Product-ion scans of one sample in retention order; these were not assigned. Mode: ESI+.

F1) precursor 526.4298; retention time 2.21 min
#m/z (Th)|rel. int. %
86.1004|3.6
89.0636|3.3
124.9972|7.2
133.0863|13.4
177.1136|12.2
184.0730|100.0
185.0763|39.5
186.0788|29.4
271.2563|2.1
271.2691|2.1
327.2011|37.6
397.0629|9.9
491.3446|5.8
508.3608|5.4
508.3907|3.9
509.1878|24.3
509.3792|2.9
509.4030|19.9
526.4294|98.9

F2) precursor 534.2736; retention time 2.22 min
#m/z (Th)|rel. int. %
244.9986|7.5
321.0242|7.6
335.1747|2.9
377.0922|22.4
433.1519|100.0
478.2236|2.1
489.2185|6.3
534.2736|63.4

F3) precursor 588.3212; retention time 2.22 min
#m/z (Th)|rel. int. %
83.0874|1.4
100.1127|17.4
245.0009|1.2
321.0303|1.0
377.0947|5.5
433.1512|38.4
489.2096|1.0
532.2632|0.9
588.3209|100.0

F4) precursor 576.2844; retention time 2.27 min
#m/z (Th)|rel. int. %
88.0768|13.1
244.9946|1.3
321.0328|1.8
323.2831|1.1
377.0875|7.4
412.1764|3.8
433.1558|35.4
453.1870|1.2
454.1866|1.8
456.1659|1.2
474.1916|1.7
489.1876|1.1
489.2238|3.5
496.4335|0.8
531.2798|2.8
558.4538|2.5
559.3540|0.8
574.5615|1.0
576.2852|100.0

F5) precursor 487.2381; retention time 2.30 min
#m/z (Th)|rel. int. %
146.8724|9.8
148.8881|7.3
151.0495|3.5
217.0151|4.4
217.1037|5.4
232.9821|25.9
235.1078|16.9
235.1277|2.4
250.9954|7.2
281.0699|18.4
293.2168|2.5
307.1901|2.6
324.9099|26.8
342.9220|6.2
406.3714|2.4
427.0132|100.0
427.2166|7.0
429.3859|2.5
434.3661|2.7
444.2488|2.5
445.0201|21.7
452.3858|3.2
452.3964|2.1
487.2366|65.8

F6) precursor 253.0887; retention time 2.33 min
#m/z (Th)|rel. int. %
59.0626|35.0
88.9369|2.3
114.9523|2.9
116.9683|59.1
134.9778|5.6
152.9900|2.2
195.0361|100.0
253.0887|8.6

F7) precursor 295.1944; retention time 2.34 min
#m/z (Th)|rel. int. %
56.9694|0.8
71.9530|0.9
110.9754|1.0
116.9682|6.4
117.9713|1.1
134.9796|0.7
152.9893|0.7
161.0953|0.5
195.0363|13.4
196.0396|3.5
197.0829|0.6
225.1251|1.2
237.0854|9.2
277.2218|0.8
295.1944|100.0

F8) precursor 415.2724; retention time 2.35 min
#m/z (Th)|rel. int. %
295.1945|100.0
296.2035|2.6
313.2043|15.3
355.2160|19.8
373.2257|2.4

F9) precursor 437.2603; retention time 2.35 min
#m/z (Th)|rel. int. %
59.0634|8.5
180.9801|3.7
256.9637|6.1
295.1944|39.5
313.2059|7.6
336.2328|2.0
355.2192|10.3
355.2368|3.1
377.1951|100.0
395.2072|8.2
402.3320|3.6
437.2546|18.2

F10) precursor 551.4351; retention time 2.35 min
#m/z (Th)|rel. int. %
59.0640|2.7
184.0721|7.1
233.9852|2.3
234.9850|2.0
295.0023|3.2
295.1927|100.0
313.2065|19.8
431.1346|3.1
490.2267|5.9
491.2208|11.5
551.4365|80.5

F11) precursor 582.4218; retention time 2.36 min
#m/z (Th)|rel. int. %
104.1068|2.4
184.0723|20.3
506.3611|3.5
524.3657|100.0

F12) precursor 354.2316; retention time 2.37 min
#m/z (Th)|rel. int. %
103.0747|20.6
116.9707|4.7
119.0793|3.9
146.8787|3.9
175.1322|6.6
232.9814|8.3
273.2768|4.8
294.0154|3.7
295.1976|100.0
296.1976|7.5
313.2033|7.7
319.2815|2.6
337.2811|5.3

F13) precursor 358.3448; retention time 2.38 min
#m/z (Th)|rel. int. %
59.0630|41.4
98.9759|3.6
152.0566|5.8
165.0739|3.3
167.0836|3.3
196.9285|2.9
227.0799|3.1
229.0415|6.2
247.0541|3.2
256.9667|24.0
341.0945|100.0

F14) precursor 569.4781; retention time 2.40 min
#m/z (Th)|rel. int. %
123.0482|11.1
184.0743|27.8
191.1405|16.7
217.0133|8.9
219.1792|15.5
313.2191|10.7
341.3069|28.2
375.1868|9.3
375.2230|16.4
375.3050|63.1
376.3299|29.6
407.3981|7.3
465.2531|26.9
466.2326|33.0
487.2772|8.0
487.2939|12.4
493.3495|21.4
506.3503|10.0
509.1881|10.9
510.3471|10.9
511.1764|22.7
511.3561|100.0
511.3808|15.0
511.4030|10.9
516.4572|11.0
524.3607|58.0
524.3809|35.4
525.3926|24.0
527.3282|22.1
533.4461|22.3
533.4924|13.9
534.4643|11.1
551.4403|9.4
551.4736|56.6
552.4626|16.1
569.4797|51.8

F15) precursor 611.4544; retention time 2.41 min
#m/z (Th)|rel. int. %
104.1078|2.6
184.0713|10.5
278.2172|2.3
279.2337|4.9
280.2338|6.6
295.1975|11.8
295.2231|4.4
313.2029|2.4
392.3632|2.0
403.3544|2.9
404.3700|2.2
417.2642|2.8
506.3574|4.3
506.3843|2.4
524.3715|100.0
540.4420|3.5
540.4678|2.6
551.4257|3.8
551.4437|2.1
557.4609|2.4
558.4564|10.5
558.4819|3.4
576.4439|6.1
576.4726|21.6
580.3196|2.4
594.4771|20.9
594.5037|6.0

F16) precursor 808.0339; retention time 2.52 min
#m/z (Th)|rel. int. %
104.1065|2.7
487.2804|24.2
546.3542|100.0
547.3503|3.2
613.4406|2.3
614.1794|28.0
616.1833|3.9
808.0339|16.8

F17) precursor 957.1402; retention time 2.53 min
#m/z (Th)|rel. int. %
104.1041|6.6
487.2761|27.5
506.3455|5.3
524.3558|9.5
524.3779|2.7
546.3483|66.5
546.3829|20.8
547.3380|2.8
547.3618|2.8
616.1772|100.0
617.1614|17.7
617.1828|65.5
617.2126|2.9
674.2208|18.5
675.2169|27.7
675.2631|7.7
675.3280|3.1
835.4181|5.1
897.5218|3.5
957.1514|77.0

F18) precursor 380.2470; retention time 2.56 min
#m/z (Th)|rel. int. %
170.9968|2.6
195.1226|2.7
222.1457|2.2
251.0469|3.4
321.2115|100.0
322.2131|4.9
339.2196|19.8
346.0150|2.7
363.3096|4.7
380.2469|27.4

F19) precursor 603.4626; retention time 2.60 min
#m/z (Th)|rel. int. %
157.0966|2.1
195.0411|4.1
219.1778|2.2
239.0039|3.2
321.2109|100.0
339.2222|12.8
434.1513|5.7
483.1867|4.6
542.2238|6.0
543.2127|2.5
543.2365|3.1
543.2664|3.4
545.3467|4.4
603.4703|75.6

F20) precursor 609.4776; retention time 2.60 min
#m/z (Th)|rel. int. %
177.1291|2.2
184.0737|5.4
185.0797|5.3
195.0322|5.2
293.0033|6.7
301.1394|2.1
303.0900|9.7
327.2301|100.0
415.2112|43.9
415.2400|2.5
489.2053|2.7
510.3575|6.5
549.2025|6.8
551.3721|6.3
551.3944|17.3
591.1240|2.0
592.4733|5.0
609.4859|19.3

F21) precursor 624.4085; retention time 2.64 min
#m/z (Th)|rel. int. %
59.0624|100.0
86.0997|3.1
184.0793|16.0
195.0387|4.6
293.0155|7.6
294.9090|5.7
311.0236|7.8
417.3657|2.3
430.3445|2.3
504.2287|33.2
504.2549|27.4
520.2059|7.6
520.2590|5.1
525.3590|12.7
525.3875|15.3
557.4523|2.6
562.3168|35.1
562.3429|4.4
564.1667|7.9
564.1891|5.7
564.2395|7.9
564.2673|7.9
571.4611|8.8
589.4186|22.4
589.4624|8.1
589.5145|5.4
606.3887|47.4
607.1983|8.2
607.4435|27.3

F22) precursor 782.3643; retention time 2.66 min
#m/z (Th)|rel. int. %
184.0747|17.2
217.0198|84.4
280.1093|2.1
500.0438|8.1
581.2477|15.4
588.1327|3.0
588.3436|100.0
588.3871|6.8
659.2787|11.4
660.3280|3.2
662.2659|10.3
680.2963|3.2
720.3221|5.8
722.2228|2.2
752.3942|3.4
765.3619|32.2
765.4020|9.4
765.4401|4.6

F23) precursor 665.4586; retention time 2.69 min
#m/z (Th)|rel. int. %
100.1115|11.0
184.0731|42.4
185.0779|14.8
322.2092|8.5
393.0733|3.7
446.1467|7.5
447.1468|9.2
447.1697|5.0
471.3361|7.7
471.3538|7.4
496.2540|4.2
525.1729|7.6
526.1533|4.3
561.2382|12.3
579.2435|13.1
581.2156|5.7
581.2444|22.7
582.2274|12.8
582.2497|13.7
582.2618|8.5
583.2839|4.6
604.2681|4.6
605.2433|7.0
605.3805|5.8
605.4568|11.6
609.4066|4.7
629.4236|5.9
637.3084|100.0
638.3044|52.1
638.3486|4.8
648.4936|15.6
654.3060|5.7
654.3395|23.5
655.3314|16.3
656.3787|10.9
659.2770|23.3

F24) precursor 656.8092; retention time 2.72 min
#m/z (Th)|rel. int. %
337.0243|2.5
339.0307|2.2
393.0893|2.2
525.1841|4.4
526.1855|5.3
527.1846|9.4
581.2405|20.0
582.2454|11.9
583.2474|47.3
584.2546|7.9
637.3045|57.2
638.3103|7.4
639.3108|100.0
640.3111|29.2
654.3320|7.5
656.8070|8.7

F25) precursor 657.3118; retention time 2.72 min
#m/z (Th)|rel. int. %
526.1858|2.3
527.1853|4.4
528.1920|6.5
581.2420|7.8
582.2477|7.0
583.2475|11.3
584.2502|36.2
637.2990|21.6
638.3081|16.8
639.3116|7.2
640.3147|100.0
654.3342|2.5

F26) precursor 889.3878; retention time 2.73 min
#m/z (Th)|rel. int. %
59.0624|6.8
195.0357|32.4
253.0894|100.0
695.3564|33.7
831.3133|2.4

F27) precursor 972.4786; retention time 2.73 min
#m/z (Th)|rel. int. %
525.1840|2.5
581.2430|17.6
637.3068|100.0
638.3097|3.5
654.3298|23.1
972.4803|14.8

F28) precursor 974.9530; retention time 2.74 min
#m/z (Th)|rel. int. %
525.1722|2.2
581.2468|18.1
583.2469|2.1
637.3068|100.0
638.3118|12.0
639.3112|7.0
640.3193|2.4
654.3317|15.0
655.3530|2.3
659.2861|78.2
660.2902|2.1
966.4550|3.0
974.9618|38.4

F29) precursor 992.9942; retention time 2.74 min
#m/z (Th)|rel. int. %
59.0634|2.6
581.2419|19.5
637.3035|100.0
638.2738|4.0
638.3110|2.5
654.3281|16.1
654.3621|3.2
659.2968|3.9
659.3228|2.9
660.2831|4.1
690.5038|2.2
695.3599|84.5
696.3815|5.3
993.0078|8.4

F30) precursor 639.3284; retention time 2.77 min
#m/z (Th)|rel. int. %
337.0243|4.2
338.0272|5.4
339.0294|2.9
393.0877|3.7
394.0902|5.3
395.0885|3.9
470.1180|3.2
471.1232|3.2
526.1824|12.2
527.1862|22.5
582.2424|20.8
583.2469|100.0
622.3066|6.1

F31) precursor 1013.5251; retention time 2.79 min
#m/z (Th)|rel. int. %
100.1133|4.6
376.3214|2.9
377.3113|3.6
581.2372|21.8
635.2557|2.6
637.3032|100.0
638.2926|5.9
654.3221|17.6
654.3645|2.6
659.2896|13.3
695.3319|2.7
695.3653|11.5
736.4073|95.0
737.4180|4.3
893.2596|9.0
893.2982|8.3
953.2800|4.4
953.5159|3.8
974.8834|2.0
974.9190|3.7
974.9579|3.2
1013.5227|35.3

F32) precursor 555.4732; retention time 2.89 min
#m/z (Th)|rel. int. %
59.0626|22.3
195.0388|1.8
207.0333|1.4
208.0370|1.0
217.0217|0.9
223.0682|4.0
224.0621|4.4
267.0001|3.8
268.0012|3.5
268.0182|1.2
281.0484|3.8
282.0535|6.3
341.0114|0.8
355.0660|7.0
355.0928|1.6
356.0716|14.6
356.1016|1.3
371.0988|11.7
372.1061|19.2
374.9402|1.8
390.9697|3.2
430.0725|1.1
446.1202|1.2
497.2732|1.6
504.1264|1.5
520.1464|1.0
537.3746|1.7
537.4045|1.6
538.1282|1.3
538.1545|1.2
538.3864|2.1
538.4257|3.0
538.4454|0.8
546.8376|0.9
553.7115|0.9
555.4722|100.0

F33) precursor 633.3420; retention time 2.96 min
#m/z (Th)|rel. int. %
59.0626|10.9
353.1956|2.2
375.3125|0.6
377.0918|1.0
433.1482|1.7
497.1482|0.8
498.1476|4.2
511.1587|1.9
512.9455|0.8
529.0925|0.5
555.1622|0.5
556.1404|0.6
557.1395|1.1
557.1709|0.7
557.1873|1.1
560.1591|0.5
571.1725|8.1
573.1753|0.7
573.2068|0.5
573.2538|1.6
574.1769|0.5
598.4128|0.7
615.1666|3.1
615.4479|1.3
616.1785|21.4
618.1611|0.9
631.2703|0.7
631.2933|0.9
631.3802|0.9
633.3451|100.0

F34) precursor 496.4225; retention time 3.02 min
#m/z (Th)|rel. int. %
59.0644|1.9
86.0966|6.3
89.0621|13.1
104.1089|21.2
104.1231|3.5
125.0009|7.5
133.0839|20.4
177.1080|17.4
184.0705|92.0
283.1734|74.3
313.2797|12.0
355.3168|21.0
443.3848|6.1
478.3043|6.3
478.3337|34.9
479.3793|18.5
479.4153|4.2
496.4188|100.0

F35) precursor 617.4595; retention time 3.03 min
#m/z (Th)|rel. int. %
149.1281|0.7
184.0719|13.6
195.0352|2.8
281.2393|0.7
282.2494|2.9
282.2616|1.0
283.2419|1.5
300.2568|1.1
300.2744|0.8
301.2608|0.8
318.2647|1.3
318.2763|3.8
319.2581|1.3
319.2827|1.0
320.2763|1.3
337.2279|3.3
498.1513|0.7
498.1718|1.0
499.1510|3.8
555.3110|1.0
557.1950|1.0
558.1617|21.8
582.5049|1.1
599.3824|0.7
599.4204|3.6
600.5353|1.1
615.1981|1.1
615.4844|1.4
617.4681|100.0

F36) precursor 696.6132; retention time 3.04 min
#m/z (Th)|rel. int. %
59.0623|10.4
100.1132|13.1
133.0938|1.4
195.0373|1.7
309.2708|4.8
355.2127|9.0
356.2204|5.5
373.2185|2.7
581.5362|27.6
635.4177|1.5
635.4409|4.6
636.3857|3.1
636.4573|65.6
657.8127|2.3
679.3958|1.6
694.3499|1.6
696.6077|100.0

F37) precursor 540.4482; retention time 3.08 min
#m/z (Th)|rel. int. %
89.0573|2.3
133.0873|4.3
133.0944|1.4
139.1147|1.2
147.1185|1.2
177.1030|0.7
177.1163|1.3
177.1293|3.3
195.0356|5.5
207.1753|2.1
239.1484|2.3
251.2006|7.8
265.0483|0.8
270.2367|8.1
283.1769|3.3
285.2862|0.8
327.2002|32.0
387.3255|2.9
451.3737|4.2
451.4037|2.1
459.4111|1.6
469.4395|2.1
487.4099|4.3
487.4381|1.6
505.4214|23.5
523.4058|10.0
523.4252|4.9
523.4577|10.1
540.4473|100.0

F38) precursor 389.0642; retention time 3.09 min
#m/z (Th)|rel. int. %
116.9683|34.0
134.9783|5.1
195.0358|100.0
371.0550|19.7
372.2305|2.4
389.0700|6.5

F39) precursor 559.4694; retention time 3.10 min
#m/z (Th)|rel. int. %
195.0315|4.2
211.1352|6.6
224.0639|9.0
376.1052|5.8
499.2235|10.1
523.4694|13.8
559.4711|100.0

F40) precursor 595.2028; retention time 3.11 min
#m/z (Th)|rel. int. %
59.0621|37.0
96.0906|4.8
120.1000|5.4
125.0988|5.5
184.0718|8.9
195.0354|4.6
279.2332|8.2
384.3113|6.4
392.3571|6.5
401.1842|13.2
401.2035|9.9
434.3554|3.4
462.3743|3.5
490.8529|10.9
523.4532|7.5
524.4518|41.4
542.4441|15.3
542.4675|55.0
560.4489|38.4
560.4666|24.7
560.4874|49.5
577.4830|7.9
578.4528|11.9
578.4720|11.9
578.5026|4.0
595.1954|100.0

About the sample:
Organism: Homo sapiens
Study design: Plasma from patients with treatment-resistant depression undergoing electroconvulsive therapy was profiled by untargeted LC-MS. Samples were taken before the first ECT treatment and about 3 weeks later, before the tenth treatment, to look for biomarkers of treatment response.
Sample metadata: time: baseline before first ECT; clinical group: treatment-resistant depression; material: blood plasma; treatment: electroconvulsive therapy; method: QTOF positive mode
Project: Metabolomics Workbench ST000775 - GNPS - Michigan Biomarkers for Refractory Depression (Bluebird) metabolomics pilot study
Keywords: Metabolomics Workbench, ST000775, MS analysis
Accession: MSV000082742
